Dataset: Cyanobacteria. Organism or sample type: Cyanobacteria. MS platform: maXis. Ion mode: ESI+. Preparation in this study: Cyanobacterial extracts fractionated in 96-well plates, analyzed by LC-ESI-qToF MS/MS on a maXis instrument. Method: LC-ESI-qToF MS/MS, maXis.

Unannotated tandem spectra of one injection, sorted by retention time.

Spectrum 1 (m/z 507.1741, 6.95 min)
|peak_mz|RA|
|-----|-----|
|107.080|3|
|123.083|4|
|136.127|3|
|147.114|3|
|151.074|4|
|175.148|6|
|176.083|4|
|177.126|5|
|183.059|5|
|185.110|4|
|199.098|6|
|200.102|3|
|230.203|4|
|287.229|5|
|295.134|4|
|303.218|3|
|357.173|3|
|362.177|6|
|363.185|11|
|412.289|5|
|418.209|3|
|440.285|4|
|447.286|8|
|463.286|5|
|464.285|4|
|465.288|7|
|467.277|100|
|468.279|40|
|469.286|4|
|477.330|4|
|485.311|3|
|486.329|25|
|487.329|13|
|504.340|6|
|505.293|6|
|505.336|5|

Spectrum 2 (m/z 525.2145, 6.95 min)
|peak_mz|RA|
|-----|-----|
|135.112|19|
|179.071|18|
|203.082|21|
|211.054|20|
|213.160|19|
|229.109|19|
|234.078|24|
|269.102|18|
|282.123|23|
|296.129|30|
|297.140|36|
|303.093|20|
|315.154|33|
|323.203|21|
|325.138|22|
|371.246|22|
|377.177|20|
|387.209|18|
|445.276|20|
|463.272|23|
|466.318|19|
|467.276|100|
|468.279|47|
|469.294|24|
|481.333|77|
|482.269|23|
|482.325|62|
|484.312|20|
|507.268|34|
|508.327|20|
|509.327|29|
|512.859|26|
|522.584|32|
|523.226|20|
|523.296|77|
|523.357|29|

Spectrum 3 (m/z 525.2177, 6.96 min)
|peak_mz|RA|
|-----|-----|
|137.058|10|
|160.133|9|
|179.140|11|
|203.105|10|
|225.031|8|
|249.163|14|
|253.051|8|
|271.280|9|
|275.178|9|
|283.130|9|
|315.159|9|
|348.242|9|
|349.245|9|
|350.205|10|
|379.158|9|
|414.215|9|
|424.270|8|
|446.274|9|
|447.252|8|
|461.273|9|
|463.281|9|
|467.273|38|
|468.282|18|
|473.066|8|
|475.211|10|
|481.329|100|
|482.327|23|
|484.311|9|
|489.774|8|
|495.338|8|
|505.293|10|
|505.352|9|
|515.761|9|
|522.102|10|
|522.289|23|
|523.296|62|

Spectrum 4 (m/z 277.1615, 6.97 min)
|peak_mz|RA|
|-----|-----|
|107.085|72|
|109.100|71|
|117.068|45|
|119.087|48|
|121.099|71|
|131.087|87|
|133.098|48|
|135.082|79|
|135.115|62|
|137.134|36|
|147.113|36|
|149.021|38|
|149.129|64|
|161.132|42|
|163.110|80|
|163.146|100|
|164.152|39|
|167.106|58|
|175.111|62|
|175.151|46|
|177.164|48|
|181.118|57|
|193.119|41|
|196.136|38|
|207.136|62|
|208.152|38|
|217.188|65|
|219.894|37|
|221.150|55|
|231.176|50|
|235.171|42|
|241.193|97|
|250.094|45|
|252.140|38|
|259.204|88|
|275.151|52|

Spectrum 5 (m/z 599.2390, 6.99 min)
|peak_mz|RA|
|-----|-----|
|140.062|6|
|153.087|6|
|177.114|6|
|225.111|6|
|235.095|6|
|237.126|6|
|265.150|6|
|301.149|6|
|313.969|6|
|315.172|6|
|319.163|6|
|321.179|11|
|343.216|6|
|395.214|6|
|422.240|6|
|478.308|6|
|481.425|7|
|496.283|6|
|497.204|7|
|513.316|8|
|514.327|12|
|515.006|6|
|519.291|10|
|521.260|6|
|525.317|100|
|526.321|12|
|531.279|6|
|533.263|6|
|537.293|7|
|543.318|6|
|556.799|6|
|595.854|6|
|596.365|6|
|596.406|9|
|597.331|9|
|597.380|7|

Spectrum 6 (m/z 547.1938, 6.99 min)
|peak_mz|RA|
|-----|-----|
|121.067|31|
|147.112|25|
|185.015|26|
|205.188|29|
|211.956|33|
|271.113|27|
|273.227|27|
|276.122|25|
|308.098|26|
|329.168|45|
|344.930|25|
|352.286|25|
|388.298|31|
|413.308|25|
|428.242|34|
|463.271|24|
|467.291|66|
|468.278|26|
|478.291|25|
|481.259|54|
|486.283|27|
|487.301|28|
|495.262|37|
|497.315|30|
|498.331|25|
|503.331|28|
|506.292|29|
|506.712|24|
|507.274|100|
|508.281|29|
|508.331|26|
|509.281|34|
|519.164|25|
|530.287|25|
|541.348|30|
|545.294|28|

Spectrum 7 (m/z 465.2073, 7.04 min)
|peak_mz|RA|
|-----|-----|
|137.064|14|
|159.120|14|
|161.058|15|
|221.090|14|
|225.132|14|
|235.135|25|
|241.132|18|
|265.014|15|
|269.221|15|
|271.142|14|
|286.093|17|
|297.107|18|
|299.196|17|
|301.208|21|
|308.891|15|
|325.177|18|
|349.230|14|
|363.188|14|
|369.755|16|
|370.096|16|
|377.149|16|
|378.131|14|
|378.906|17|
|390.273|17|
|403.260|14|
|407.294|15|
|408.294|18|
|409.292|14|
|415.061|16|
|419.210|14|
|423.257|15|
|443.788|16|
|445.286|15|
|447.243|33|
|455.790|18|
|463.277|100|

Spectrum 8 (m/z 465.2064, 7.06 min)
|peak_mz|RA|
|-----|-----|
|120.086|27|
|137.059|34|
|152.079|29|
|175.070|30|
|185.001|32|
|191.058|27|
|193.090|33|
|194.098|42|
|195.108|35|
|211.235|38|
|233.124|45|
|246.119|28|
|247.151|28|
|253.149|28|
|265.789|29|
|276.301|34|
|276.936|32|
|310.155|32|
|323.163|34|
|332.128|29|
|332.946|27|
|379.254|29|
|383.248|28|
|385.218|29|
|386.203|30|
|387.228|30|
|395.277|33|
|403.300|27|
|419.181|35|
|425.257|40|
|426.238|31|
|443.243|29|
|447.295|33|
|449.305|26|
|462.261|32|
|463.281|100|

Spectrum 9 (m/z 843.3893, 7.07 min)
|peak_mz|RA|
|-----|-----|
|119.085|5|
|153.010|4|
|199.145|5|
|201.158|4|
|217.044|4|
|226.951|4|
|257.080|7|
|288.921|5|
|301.228|4|
|322.280|4|
|347.243|9|
|398.257|5|
|399.270|5|
|405.260|5|
|410.267|4|
|431.269|5|
|432.263|4|
|433.269|100|
|434.273|45|
|435.275|11|
|437.298|5|
|442.268|5|
|451.201|5|
|451.280|73|
|452.282|20|
|462.329|4|
|490.231|5|
|513.985|5|
|523.306|5|
|570.936|5|
|636.333|5|
|688.863|4|
|702.735|4|
|735.193|5|
|779.855|5|
|809.470|4|

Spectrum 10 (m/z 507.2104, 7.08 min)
|peak_mz|RA|
|-----|-----|
|151.069|13|
|152.081|12|
|159.120|22|
|177.132|10|
|185.115|11|
|190.102|10|
|241.190|10|
|273.223|10|
|287.195|10|
|327.157|11|
|332.117|10|
|342.989|11|
|385.312|10|
|423.249|10|
|432.154|11|
|443.130|11|
|447.247|12|
|447.291|23|
|448.293|16|
|448.997|11|
|454.283|11|
|462.246|11|
|465.290|10|
|467.274|100|
|467.345|10|
|468.274|34|
|469.275|14|
|472.244|11|
|472.317|12|
|473.286|11|
|478.274|21|
|493.351|10|
|505.175|11|
|505.274|15|
|505.319|21|
|507.209|16|

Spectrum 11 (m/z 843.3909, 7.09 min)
|peak_mz|RA|
|-----|-----|
|70.987|4|
|149.051|3|
|161.036|3|
|251.054|3|
|355.213|3|
|359.169|3|
|374.134|4|
|411.289|4|
|412.291|4|
|432.265|4|
|433.189|3|
|433.271|100|
|433.345|4|
|433.391|4|
|434.272|30|
|435.236|3|
|435.277|6|
|436.271|4|
|437.328|4|
|439.244|3|
|439.290|4|
|442.963|3|
|445.257|3|
|450.293|3|
|451.210|4|
|451.279|51|
|452.282|16|
|452.356|3|
|453.289|8|
|474.296|3|
|487.254|3|
|507.304|3|
|636.911|3|
|637.423|3|
|643.435|3|
|841.022|3|

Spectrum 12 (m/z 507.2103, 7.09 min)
|peak_mz|RA|
|-----|-----|
|121.109|23|
|137.129|17|
|147.999|19|
|172.087|21|
|184.114|17|
|225.082|17|
|231.019|20|
|241.085|20|
|242.174|17|
|244.216|18|
|245.084|19|
|255.068|18|
|255.214|20|
|273.207|17|
|321.214|21|
|327.251|17|
|354.169|20|
|402.218|20|
|423.192|17|
|423.806|19|
|447.282|68|
|447.763|22|
|467.274|100|
|468.276|58|
|469.274|22|
|469.330|18|
|478.278|41|
|479.244|23|
|479.750|22|
|485.240|22|
|486.380|18|
|487.331|17|
|488.775|22|
|489.840|28|
|505.298|29|
|505.365|17|
